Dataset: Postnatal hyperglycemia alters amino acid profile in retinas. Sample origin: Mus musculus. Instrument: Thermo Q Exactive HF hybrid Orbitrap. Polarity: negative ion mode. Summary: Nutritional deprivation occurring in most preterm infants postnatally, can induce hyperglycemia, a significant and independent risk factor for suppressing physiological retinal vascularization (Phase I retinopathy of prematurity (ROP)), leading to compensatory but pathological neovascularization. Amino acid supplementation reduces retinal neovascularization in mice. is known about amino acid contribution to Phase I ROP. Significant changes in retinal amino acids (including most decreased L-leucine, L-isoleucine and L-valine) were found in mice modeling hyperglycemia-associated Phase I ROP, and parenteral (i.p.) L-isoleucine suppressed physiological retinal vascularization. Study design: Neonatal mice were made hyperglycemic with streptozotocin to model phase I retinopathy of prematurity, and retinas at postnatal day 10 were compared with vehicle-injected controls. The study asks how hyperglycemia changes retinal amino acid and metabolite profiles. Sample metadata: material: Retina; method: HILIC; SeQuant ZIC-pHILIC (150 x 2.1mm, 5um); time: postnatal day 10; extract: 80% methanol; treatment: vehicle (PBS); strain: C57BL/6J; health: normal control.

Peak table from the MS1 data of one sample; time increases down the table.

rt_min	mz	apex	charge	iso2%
12.93	398.8860	1.7e4	-	-
12.96	194.8959	1.6e5	-	-
12.96	261.0376	4.0e4	-	-
12.96	222.8616	3.8e4	-	-
12.96	97.0031	3.5e4	-	-
12.96	684.8311	2.5e4	-	-
12.96	552.9535	2.3e4	-	-
12.96	601.1394	1.8e4	-	-
12.98	226.2659	1.9e4	-	-
12.98	181.0132	1.8e4	-	-
13.00	510.8591	7.5e4	-	-
13.00	905.0608	2.4e4	-	-
13.00	533.0957	2.0e4	-	-
13.00	706.8140	1.9e4	-	-
13.00	461.7697	1.9e4	-	-
13.00	749.8560	1.9e4	-	-
13.03	262.0023	8.5e4	-	-
13.03	432.8562	5.5e4	-	-
13.03	115.0244	5.4e4	-	-
13.03	328.9678	3.5e4	-	-
13.03	221.9462	3.1e4	-	-
13.03	364.9443	2.9e4	-	-
13.03	164.9852	2.3e4	-	-
13.03	351.0373	2.3e4	-	-
13.03	89.0382	2.2e4	-	-
13.03	628.5177	2.0e4	-	-
13.03	308.0571	2.0e4	-	-
13.03	338.9885	1.8e4	-	-
13.03	246.0725	1.7e4	-	-
13.03	279.3440	1.7e4	-	-
13.05	238.9764	1.2e5	-	-
13.05	274.0249	1.2e5	-	-
13.05	217.0552	9.6e4	-	-
13.05	267.0353	5.0e4	-	-
13.05	608.8367	3.8e4	-	-
13.05	436.8275	2.1e4	-	-
13.05	226.2687	1.7e4	-	-
13.07	78.9708	2.9e4	-	-
13.07	353.5460	1.9e4	-	-
13.07	133.4353	1.7e4	-	-
